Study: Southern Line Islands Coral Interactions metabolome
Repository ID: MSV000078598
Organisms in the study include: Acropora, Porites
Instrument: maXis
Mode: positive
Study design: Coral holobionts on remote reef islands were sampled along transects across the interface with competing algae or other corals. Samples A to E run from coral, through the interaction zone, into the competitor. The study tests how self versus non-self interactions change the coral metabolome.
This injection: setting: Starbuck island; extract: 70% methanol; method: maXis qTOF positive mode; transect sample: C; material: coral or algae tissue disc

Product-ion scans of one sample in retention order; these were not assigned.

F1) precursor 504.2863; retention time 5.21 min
487.2196,780
486.2542,999
473.3039,624
466.2119,671
462.5362,593
450.2481,593
447.2503,593
441.2346,577
438.2296,609
428.0644,859
402.0911,640
383.9924,624
383.2206,577
346.0286,640
337.2437,655
337.1085,718
332.8646,593
332.0263,577
329.0879,593
302.8561,624
301.0300,655
297.1816,546
293.1739,687
279.1915,780
277.1434,624
276.7029,562
274.1034,577
265.1326,609
263.1755,640
245.0989,562
238.0950,609
237.1133,671
235.1070,734
126.9660,593
105.0820,562
102.0519,609

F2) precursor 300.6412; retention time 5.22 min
298.3596,716
282.2930,932
271.1391,899
271.0998,766
263.1238,682
261.0005,782
253.1946,999
253.1319,782
243.0529,882
239.9105,782
235.1802,766
235.1213,766
231.1412,849
219.1810,733
218.9100,716
213.1296,716
211.1024,699
209.1012,866
198.0300,916
179.1009,799
178.0769,733
167.0706,699
166.9677,766
161.1322,782
151.1067,882
124.1160,716
117.0701,982
111.0549,733
109.0733,716

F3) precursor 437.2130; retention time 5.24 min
419.1911,589
408.2656,743
390.2578,614
389.3384,640
378.8624,627
365.8685,564
362.2531,589
361.2281,551
346.8620,538
336.0494,551
295.1878,538
293.1839,525
285.2030,730
283.1730,538
282.1357,525
269.1125,640
267.2042,589
261.7791,666
254.1328,564
253.1945,538
242.1227,512
240.1337,999
238.8910,627
232.1174,614
220.1041,564
213.1644,627
192.1394,564
188.1162,564
185.1442,500
169.1039,564
169.0624,538
156.0943,500
142.0781,717
138.0666,627
135.1194,602
112.0895,576

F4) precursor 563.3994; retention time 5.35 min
561.2803,432
545.7809,617
538.2741,457
534.3250,604
527.2303,481
503.0725,444
502.1488,444
484.1973,493
482.1740,493
453.8365,493
442.2510,481
422.8095,481
400.8189,530
393.2125,395
393.1691,506
392.1042,493
391.4542,592
345.1923,382
337.1011,567
335.1452,542
325.1568,567
324.2065,432
313.1769,555
303.2094,469
284.0278,481
283.0164,999
281.1771,444
250.1822,444
249.1727,481
237.1040,666
222.1790,691
205.0143,542
189.0924,604
168.1115,493
161.1326,506
97.0655,444

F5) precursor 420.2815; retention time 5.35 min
407.9230,159
389.2426,232
388.2360,314
361.2452,382
360.2459,999
360.0745,153
353.1662,123
319.2299,173
319.1699,212
302.1663,132
292.1913,170
291.1726,426
290.1700,241
279.1516,126
278.1573,120
278.1284,129
277.1523,129
267.1951,267
266.1891,382
264.1411,129
261.0519,135
254.1234,126
250.1980,135
250.1370,144
248.1181,141
225.1254,291
212.1138,123
197.1096,135
185.1144,153
182.1019,120
171.0142,123
157.0357,135
131.0691,129
124.9956,147
95.0563,132
94.0692,129

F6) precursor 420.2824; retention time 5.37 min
418.2868,265
388.8396,227
388.2432,373
362.2480,238
361.2502,524
360.2446,999
353.3118,254
321.2885,216
319.1631,254
317.1811,243
311.1767,205
303.1572,216
295.1706,238
294.1847,486
293.1770,297
292.1772,275
291.1528,205
278.1646,519
278.1347,302
277.1570,259
266.1939,491
264.1092,238
263.1429,281
262.1237,205
251.1368,232
250.1813,529
224.1383,254
224.1125,265
209.0751,254
199.0563,205
196.0936,286
183.0943,221
163.1066,205
156.0793,232
120.0847,227
97.0851,232

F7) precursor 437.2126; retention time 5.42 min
417.0414,749
412.2104,767
408.2719,553
407.2711,571
404.1761,856
402.1819,642
390.2728,571
389.2354,785
387.3921,589
381.1223,732
372.1802,999
371.9690,749
363.2797,553
360.2361,642
341.2350,696
340.8380,589
337.2648,749
334.1068,928
332.0907,589
329.2026,821
315.9730,767
315.1315,856
313.1978,874
313.0820,696
304.1799,571
288.9896,821
270.1266,571
268.1512,928
266.9596,696
266.1830,714
256.1129,678
252.1057,696
241.0704,660
210.7617,696
140.1462,749
123.1132,607

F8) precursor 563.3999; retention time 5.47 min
561.3593,999
561.2919,225
560.3176,207
479.2710,274
476.7297,238
463.2674,225
458.9379,268
452.1707,274
450.1541,420
444.8616,317
444.0853,292
430.8517,201
428.8462,274
427.9769,292
414.9742,256
410.8315,268
408.9599,274
403.1525,201
388.8900,207
386.2061,250
371.1289,256
341.2498,213
338.1720,262
337.1844,201
335.1919,250
302.2460,402
284.0305,213
283.0170,219
282.9849,280
272.0667,244
251.0860,244
250.1817,341
236.1421,274
198.0100,244
160.9908,299
107.9638,207

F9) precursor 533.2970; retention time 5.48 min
506.9045,323
503.1919,281
502.0630,323
490.9844,354
461.2732,291
458.0940,468
450.2259,333
449.8881,375
446.2396,323
445.7940,354
434.1133,354
427.7999,344
410.2369,281
403.9721,364
398.1805,479
385.1819,396
360.9391,437
359.0849,375
348.2491,489
339.1353,468
318.1633,385
306.0330,291
305.1701,375
303.1290,437
301.1881,448
299.0469,291
265.1060,333
250.1659,531
249.1124,312
238.1374,333
232.0190,479
164.9238,354
134.1008,427
131.0847,354
121.0986,999
102.0577,531

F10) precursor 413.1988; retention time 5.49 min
411.1043,305
410.9865,842
385.2018,339
385.0455,305
384.0494,652
382.1414,347
370.9030,371
369.8572,380
366.3441,363
362.8856,446
360.2666,388
357.1491,305
353.1732,347
350.0307,305
335.2103,322
332.8640,479
330.8336,421
330.3161,314
325.8674,297
322.9957,627
302.9491,371
302.1494,305
299.1710,297
280.2729,322
267.0574,405
263.2536,330
262.2535,999
241.0706,405
217.1521,371
203.1431,322
188.1159,330
157.0155,347
119.0837,339
117.0849,454
109.0253,347
97.1007,330

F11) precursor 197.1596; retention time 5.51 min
186.9304,281
182.9111,227
179.0847,336
176.9788,372
175.1697,173
174.9708,336
158.9681,372
156.9734,400
152.9496,354
150.9549,454
144.0444,381
138.9497,999
123.0030,272
122.9478,182
121.0988,345
121.0769,127
120.9543,281
116.9666,281
105.0656,281
100.9889,327
51.9841,291

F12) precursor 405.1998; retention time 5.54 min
403.4209,197
393.0500,117
390.2987,133
376.2462,115
368.0545,551
359.3830,125
358.3348,176
356.1566,144
353.0458,115
352.0358,120
351.0878,155
351.0490,224
350.0391,999
349.8481,115
335.1409,125
332.0328,301
327.9004,146
321.3844,136
315.8634,115
315.0680,123
306.1509,234
305.0971,112
263.2572,224
262.2522,754
245.2234,120
199.0083,112
164.1579,120
153.0898,149
153.0528,155
135.1169,115
130.9982,117
126.0286,232
119.0507,120
105.0716,120
100.1096,117
94.0420,120

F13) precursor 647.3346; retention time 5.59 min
645.4305,125
546.2684,103
532.7923,145
524.8421,125
523.2792,106
484.7904,106
446.8882,148
437.3668,145
437.1803,212
433.4006,112
427.2528,151
426.8374,151
416.8711,109
409.3347,100
374.9426,154
369.0998,112
369.0517,161
368.0510,999
352.0445,112
350.2356,112
350.0346,565
348.1602,100
347.1841,125
343.0319,106
333.0296,125
332.0210,145
302.9525,103
280.2561,141
270.0673,135
263.2663,132
262.2507,337
253.1467,119
252.0522,129
245.2249,141
197.0758,135
133.1001,148

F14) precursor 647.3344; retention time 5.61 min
615.8423,158
583.2707,158
560.9395,163
550.9203,224
532.3094,180
530.0709,176
510.9769,185
500.2004,194
397.8825,211
390.1470,176
379.8489,216
371.2132,172
370.0445,167
368.0478,686
365.1561,158
351.0863,233
350.0409,999
349.1447,211
345.1952,220
340.2173,176
332.8673,176
332.0277,290
321.1595,176
303.0008,172
295.1838,176
293.0538,180
288.0890,167
270.0712,326
263.2516,180
262.2507,638
257.1459,150
246.2307,158
245.2229,352
212.9751,189
126.0319,176
105.0736,251

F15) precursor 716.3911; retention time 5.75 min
680.0594,188
660.3868,183
627.2750,257
624.9044,201
602.9694,161
599.2754,196
591.7760,170
576.2021,188
566.0327,175
562.0668,183
561.9205,209
557.3251,183
555.4753,175
551.0045,209
536.2891,188
460.8415,161
449.1158,175
439.2081,201
417.2081,188
405.9066,196
400.0771,161
338.1829,161
313.2949,231
296.2896,166
295.2761,201
294.2759,537
277.2708,257
276.2652,999
259.2388,196
219.2086,188
192.0838,205
175.1325,253
147.1207,183
117.0918,188
111.1133,205
108.0817,192

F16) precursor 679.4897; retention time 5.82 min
677.9498,862
676.3753,647
665.2047,764
649.2139,666
598.5215,627
579.3033,804
557.9512,784
536.9586,705
499.7474,744
497.1657,705
447.8058,784
437.1770,686
416.1809,823
413.2625,686
398.9639,764
373.1914,784
372.9761,823
356.1947,666
352.2315,901
339.1945,784
337.1887,999
262.2269,764
261.2126,627
259.1995,960
258.1464,666
243.2115,979
229.1633,686
189.1767,823
188.1515,705
181.0827,843
164.1479,804
163.1549,627
163.0593,862
160.9986,705
159.1126,804
121.1010,921

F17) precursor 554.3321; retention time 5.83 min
437.1924,298
435.2303,412
430.8606,289
424.8786,280
395.4098,430
376.8299,377
360.1347,324
358.1507,500
357.1570,464
353.1623,289
348.2014,272
335.1888,324
320.1621,386
315.1603,350
278.8854,342
277.2616,359
277.1730,324
276.2694,999
261.0357,710
260.2356,272
259.2378,298
236.1456,298
222.1819,377
211.0396,350
200.9733,350
193.1227,289
181.0827,421
173.0242,350
167.0627,359
165.0916,298
161.1274,289
157.0830,412
128.9449,272
119.0835,298
111.1135,324
110.1046,298

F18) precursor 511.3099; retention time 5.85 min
484.7812,488
465.2185,477
369.1415,522
367.9188,568
363.3328,488
356.1377,613
340.0448,647
321.0917,488
308.1326,477
274.9436,545
257.1842,760
252.1752,477
250.9315,477
232.1160,522
229.1959,943
229.1598,511
225.1402,625
215.1777,715
202.1739,556
201.1648,806
192.1114,522
187.0961,465
185.0409,488
177.1215,477
175.1459,477
175.1141,659
173.1331,465
161.1322,465
157.1027,465
145.1002,999
135.1168,568
135.0844,783
133.1023,625
123.0779,636
105.1083,477
105.0715,556

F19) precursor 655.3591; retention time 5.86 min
605.0729,395
534.2722,333
521.7637,325
495.8476,480
495.2982,279
485.7853,341
468.0002,395
448.8628,279
447.9945,488
437.1885,999
411.0112,310
391.1580,294
376.4584,333
352.2682,279
342.2064,294
337.1830,565
334.2378,310
332.2394,302
331.2367,441
311.2639,426
306.1374,287
291.2168,364
233.1725,279
220.9313,349
171.1153,380
165.0823,380
161.1322,294
147.0626,310
127.1092,349
127.0374,364
121.1004,372
119.0863,410
117.0901,867
117.0676,318
115.0392,380
97.0398,418

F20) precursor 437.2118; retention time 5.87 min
435.2217,455
420.2958,544
387.3103,544
380.2878,600
379.3607,522
376.2426,466
370.8763,466
370.2211,566
360.2448,555
345.2252,455
338.1760,555
329.8895,511
316.1786,444
307.1589,500
283.0082,522
281.1768,544
269.9896,477
265.0058,433
258.1302,455
256.1164,511
244.9521,588
242.1294,522
237.1161,610
233.1180,588
228.1120,999
212.1208,877
211.0858,477
187.1426,433
178.0952,455
177.0873,444
174.0991,533
173.1131,488
170.9906,488
146.0604,555
136.8507,422
115.0863,488

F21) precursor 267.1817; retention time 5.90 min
239.0539,127
237.0990,171
228.9162,171
215.0573,117
213.0771,156
212.1020,88
211.2073,63
192.8821,161
188.9030,190
183.0642,180
176.9020,39
175.1460,190
175.0064,214
159.1176,175
156.9358,210
155.0193,112
147.9427,132
147.0845,205
138.9989,175
136.9882,146
136.9276,151
136.0580,244
134.0664,141
133.1002,166
127.0062,205
123.0736,146
123.0361,161
118.9141,224
112.9949,346
111.0757,102
108.9942,214
107.0888,234
99.0026,214
98.9849,999

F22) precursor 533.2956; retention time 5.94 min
515.2121,633
507.1570,566
504.0734,649
493.9055,583
493.0919,616
491.7183,683
478.2839,699
477.2528,600
463.1060,782
435.1603,699
431.5060,899
411.2345,766
401.1660,732
390.1797,583
361.2731,566
337.1818,899
333.9369,583
331.8561,933
327.0405,683
312.9281,799
305.1328,799
303.1889,799
296.1328,566
287.1570,683
277.1667,683
275.1656,616
274.8752,649
267.2891,633
265.1814,766
239.0636,649
235.1010,999
221.1125,799
220.1487,966
194.1145,683
140.0736,766
132.0989,566

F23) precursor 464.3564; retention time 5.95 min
462.3379,999
459.8778,849
382.9832,749
336.1556,849
335.1128,799
326.1952,816
321.8850,832
321.1320,766
297.9746,749
293.1468,866
290.1692,816
273.1948,716
267.2088,882
265.0193,733
264.0935,749
253.1410,699
250.1950,899
240.1049,749
239.1374,699
237.0674,832
235.0919,699
203.0953,733
199.1437,766
185.0090,716
177.1566,699
175.1491,716
157.0433,733
135.0895,782
132.1023,816
123.0827,816
123.0385,716
121.0968,716
109.1004,699
108.0862,749
105.0698,716
104.1192,866

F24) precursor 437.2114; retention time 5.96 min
435.2438,477
420.0315,579
408.3134,465
402.1791,567
397.2687,488
395.9171,636
380.2614,999
377.2439,556
365.3703,692
350.8736,443
349.8826,624
348.9227,431
346.3436,556
324.1251,522
323.9308,477
321.2140,454
321.1783,443
311.2087,443
304.9415,522
303.1230,533
297.9599,715
294.0676,511
293.0582,443
282.9958,465
268.1748,454
261.1389,454
257.1212,590
254.1363,533
226.1215,488
220.1310,624
217.0940,431
194.0950,636
169.0523,590
164.9166,465
156.0405,727
113.0565,500

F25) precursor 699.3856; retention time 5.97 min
697.6343,453
697.4030,560
628.6785,453
609.9314,453
604.7419,466
593.2410,719
549.9742,453
533.3311,453
533.0599,439
503.0372,679
502.4035,546
483.8891,666
448.2529,586
438.1923,439
437.1930,999
414.1416,480
405.3346,453
405.2224,493
403.3495,493
391.1829,453
378.2768,506
374.8432,466
351.1346,533
340.2000,533
334.2607,480
299.1269,480
289.1360,520
288.9228,613
263.2305,439
261.0971,533
253.1473,586
205.1655,586
161.1327,613
133.1004,666
123.1180,760
104.1050,560

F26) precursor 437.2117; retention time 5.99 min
389.1534,686
370.8877,796
367.9726,671
361.2231,609
343.2642,734
341.1729,593
338.9779,812
335.1776,624
333.8198,874
332.2144,640
325.2641,702
318.1919,609
303.1160,593
302.1494,999
288.8748,640
282.9885,734
277.8922,780
275.8786,749
266.8786,655
259.0807,609
254.1421,655
253.0961,655
247.8702,686
245.3042,686
235.1371,624
227.1008,686
204.0718,812
199.0927,624
183.0591,827
164.9290,609
137.1302,593
109.0981,593
108.0135,640
107.0888,609
107.0517,593
105.0676,624

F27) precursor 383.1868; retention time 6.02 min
381.2598,760
373.3483,467
367.2051,467
365.2740,445
355.1842,521
352.1939,890
343.8836,673
327.2138,434
303.1532,467
302.1496,478
293.0652,510
287.1720,456
282.8944,434
280.9061,727
277.0664,500
269.1233,456
257.1746,467
247.0277,456
242.8753,478
228.0583,521
219.0448,445
214.0162,467
201.0744,521
197.0755,554
195.0967,500
180.1113,467
175.1246,500
175.0983,510
166.0862,478
163.1470,467
156.0367,576
135.1122,445
133.0661,999
131.0009,510
112.0910,445
106.0756,608

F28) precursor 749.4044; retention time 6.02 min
747.7762,218
716.7335,363
716.2168,227
693.7314,327
686.2759,363
684.7335,227
663.8232,154
630.8891,254
621.1832,336
619.1411,400
573.1626,154
567.4636,264
542.1262,227
541.3294,236
539.2891,191
533.2742,264
488.8872,264
467.1609,245
453.1476,309
450.0019,164
439.2030,309
438.2046,563
437.1910,999
432.8120,345
431.2316,191
404.2360,264
369.0993,382
364.1982,254
349.0740,300
337.1624,282
322.2411,327
233.2362,236
226.9536,264
225.1133,254
176.9308,291

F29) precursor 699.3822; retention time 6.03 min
626.7017,566
608.7354,783
589.1642,583
571.2772,616
555.0577,600
536.0677,666
532.1808,716
518.4863,699
497.0714,633
465.5533,766
447.1985,799
438.1972,566
437.1894,999
431.7608,566
428.3597,933
418.0336,716
416.2734,549
405.1770,699
385.1857,616
361.1696,716
359.2658,600
358.1500,783
354.1234,783
311.1339,549
299.1534,916
293.0606,882
287.2328,749
286.2520,600
285.1351,649
260.0392,583
257.1873,600
243.2104,649
193.1638,566
161.1321,583
136.1204,749
107.0825,749

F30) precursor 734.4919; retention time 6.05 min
701.3804,60
700.3477,53
671.2544,71
639.1552,68
634.8502,51
629.7253,62
614.3765,62
613.6910,68
613.0600,90
576.1785,73
575.1613,59
567.3834,82
564.2634,51
531.0064,60
530.4929,102
505.0779,57
470.6695,91
457.1362,49
455.0067,80
453.1665,80
452.7635,82
439.2033,229
438.1986,260
437.1915,999
419.1986,60
379.1589,90
373.1640,49
360.8901,62
321.0491,49
319.1431,55
316.0403,60
291.3494,48
276.1463,64
259.1191,90
180.0954,70
169.1036,73

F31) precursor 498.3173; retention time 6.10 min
496.3577,280
478.3516,176
468.2766,232
467.2687,183
466.2725,878
465.7808,166
440.2834,239
439.2730,525
438.2722,999
435.2386,232
434.2476,515
408.2756,200
407.2505,249
406.2448,339
391.1932,162
390.2254,173
366.1743,194
365.1939,152
337.1805,183
335.1624,166
293.1388,166
268.7967,166
267.1887,301
266.1906,861
266.1503,162
265.1307,159
244.2108,176
225.1012,156
198.1366,162
184.0692,173
173.0906,166
168.0852,152
152.9862,159
150.0658,190
124.0867,162
111.0377,176

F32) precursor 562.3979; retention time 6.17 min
548.3922,362
508.4554,275
506.2365,420
503.3162,369
502.1826,275
457.1992,319
436.2302,282
433.2173,275
413.2572,275
391.2559,347
370.8830,275
358.1609,290
350.9727,275
347.2019,282
338.9662,290
332.1882,333
331.2457,319
317.0996,290
305.1279,362
294.1618,319
293.1795,319
264.9598,333
252.1275,290
251.0778,347
245.1883,297
236.1723,304
213.0300,362
209.1062,311
178.1001,347
146.9851,340
143.0020,297
135.0796,275
132.1025,999
129.0711,326
124.0844,333
104.1060,680

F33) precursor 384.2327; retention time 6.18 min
374.8955,89
355.2035,86
354.2046,82
352.1887,75
326.2098,108
324.2411,70
324.1921,111
301.1290,73
300.1179,68
299.1876,70
287.1718,63
284.1228,200
283.1326,66
272.1222,66
255.1208,105
254.1199,63
253.1113,63
242.0786,99
241.1041,69
237.0633,88
228.0702,70
226.9534,95
218.0762,214
217.0719,999
211.0072,72
190.0800,111
163.1087,63
158.9956,69
158.0575,62
153.0280,69
133.0654,76
132.0892,76
117.0222,80
116.8716,66
97.0260,69
93.0691,82

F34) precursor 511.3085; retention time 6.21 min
509.3004,714
483.7871,820
446.7107,714
431.0418,892
426.8196,839
418.1560,749
378.1991,785
338.2892,785
338.2050,696
318.1811,785
317.0354,910
316.0403,945
313.1209,892
298.0668,696
279.1411,696
273.1184,696
263.1394,767
259.0663,749
257.1843,714
251.1239,731
211.0220,803
203.1827,731
200.1499,785
187.1425,696
179.1005,749
177.9942,839
177.0898,999
176.9945,839
163.1064,767
161.1322,785
147.1109,963
131.0848,714
128.9492,803
120.0889,731
105.0716,820
104.1061,945

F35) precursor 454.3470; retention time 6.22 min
454.3526,177
451.2105,208
444.3581,193
435.1840,188
420.2914,177
410.7088,249
400.2047,193
388.7018,208
374.2451,208
370.8875,183
364.2175,172
356.1829,228
342.8954,193
332.8602,177
322.2413,238
307.1343,203
306.8658,213
282.9917,188
281.1665,279
262.1878,198
235.1347,228
207.2055,193
197.1120,198
195.0941,172
184.0693,999
181.1199,172
173.0187,167
167.0187,233
156.0337,228
147.0988,243
144.0753,213
139.0715,254
133.0909,249
123.1155,259
105.1103,208
104.1066,254

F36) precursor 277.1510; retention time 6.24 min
275.1647,300
272.0699,368
267.1157,353
248.9333,330
241.0549,278
235.9096,248
234.9520,338
229.0573,323
227.0271,323
226.1268,308
221.0141,248
219.0183,270
216.9396,533
212.0495,270
210.0861,255
200.9249,360
191.0645,263
191.0238,360
184.9678,308
183.1236,285
183.0589,300
179.0312,338
178.9113,270
177.0103,323
169.0258,293
165.0413,346
158.1071,255
156.0329,323
149.0202,999
148.9148,323
142.9974,255
140.9839,330
130.9995,849
125.0264,240
119.0137,376
105.0654,270

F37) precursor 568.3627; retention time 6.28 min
565.1615,66
550.3116,71
536.3718,83
511.2838,198
507.2531,127
461.8587,73
460.2518,68
426.8245,75
406.2032,71
399.8898,81
363.8830,88
335.1698,68
309.1570,76
301.1466,81
300.9945,78
299.1568,80
299.0674,78
290.8602,71
289.0639,80
259.1092,69
258.1106,66
255.1835,81
250.1406,68
242.9901,91
215.1795,68
207.1366,68
206.9877,88
203.0634,64
199.0503,86
185.0730,146
184.0717,999
161.0993,78
159.1172,68
105.1164,159
105.0694,91
104.1064,322

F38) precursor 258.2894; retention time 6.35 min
256.2068,999
252.9485,135
234.9482,164
229.0125,184
211.0713,209
205.1138,213
205.0511,180
200.9255,184
199.9108,143
198.8990,221
197.9933,160
194.9052,147
186.1202,131
185.1115,151
184.1109,336
183.0753,246
177.1244,213
174.9747,205
172.1051,164
171.1363,176
171.1038,729
155.9250,160
153.0357,156
149.9831,192
146.0219,151
143.9918,147
137.0557,151
133.0686,188
129.0646,131
128.0626,143
127.0331,147
121.0002,160
119.0573,172
114.0595,180
86.9117,160
71.0863,188

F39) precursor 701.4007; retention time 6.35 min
650.7813,471
635.7485,699
628.9816,742
591.3071,542
575.2380,571
566.7249,656
549.7210,714
540.7884,485
509.1974,556
469.8065,528
469.7203,571
465.8589,528
463.2977,556
439.0500,528
438.1830,556
437.1964,685
421.1898,514
405.1815,599
400.1492,599
397.1845,500
391.2765,457
388.2430,485
339.1905,999
339.0732,642
337.1920,528
329.1488,556
323.1747,528
320.0373,457
317.1703,599
295.1499,556
287.1184,585
278.9749,585
265.0998,699
157.0779,742
124.0471,585
104.1104,742

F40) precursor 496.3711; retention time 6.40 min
494.3106,109
493.7806,150
454.2516,115
434.3668,106
392.7544,104
355.9730,109
337.0642,153
335.2506,117
333.2274,106
309.2450,158
299.3226,153
282.1121,106
273.1548,117
271.0864,136
269.2412,128
266.1898,139
260.9359,123
258.1047,128
246.1124,106
244.1336,104
236.1491,647
220.9375,115
213.1178,104
208.1236,128
207.0310,115
205.1537,109
187.1508,131
185.0791,126
184.0735,999
179.1300,142
175.1119,109
163.1167,115
144.1017,120
135.1153,117
133.0658,142
107.0845,126
